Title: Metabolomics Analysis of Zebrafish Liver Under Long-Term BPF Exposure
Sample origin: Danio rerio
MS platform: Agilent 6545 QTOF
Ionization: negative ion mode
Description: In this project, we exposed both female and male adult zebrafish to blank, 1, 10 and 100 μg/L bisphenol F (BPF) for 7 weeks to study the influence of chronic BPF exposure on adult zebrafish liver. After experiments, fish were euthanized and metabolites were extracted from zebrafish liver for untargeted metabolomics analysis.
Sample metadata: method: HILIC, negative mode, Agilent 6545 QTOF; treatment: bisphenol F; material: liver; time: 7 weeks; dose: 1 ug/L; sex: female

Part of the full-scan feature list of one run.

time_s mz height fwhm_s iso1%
299 197.8 1.5e3 7 -
299 134.9 8.7e2 7 -
299 132.0 7.0e2 8 -
299 134.9 5.9e2 10 -
300 195.8 1.0e3 7 -
300 199.8 7.6e2 6 -
300 171.0 6.9e2 47 -
300 132.9 5.6e2 9 -
300 318.1 4.6e2 5 -
301 227.0 4.3e3 16 -
301 282.1 1.3e3 9 -
301 212.0 1.2e3 6 -
304 215.0 1.9e3 10 -
304 346.9 7.3e2 15 -
304 149.0 6.9e2 10 -
305 123.9 7.9e2 20 -
305 217.0 6.2e2 12 -
306 133.0 4.4e2 18 -
307 138.0 8.6e2 11 -
307 89.0 5.7e2 8 -
307 309.0 5.5e2 8 -
308 135.0 6.3e3 9 -
310 129.0 1.3e3 59 -
310 293.1 4.4e2 30 -
311 215.1 5.9e2 31 -
311 89.0 5.0e2 14 -
312 220.1 7.7e2 9 -
312 336.9 5.3e2 26 -
313 173.0 6.7e3 25 -
313 132.0 4.8e2 9 -
314 310.1 2.9e3 7 -
314 194.9 1.6e3 50 -
316 154.9 1.1e3 25 -
316 232.9 9.0e2 27 -
316 88.0 7.8e2 9 -
316 131.0 7.6e2 8 -
316 305.0 5.7e2 7 -
317 293.2 4.6e2 21 -
318 173.0 5.8e3 25 8
319 339.9 5.9e2 96 -
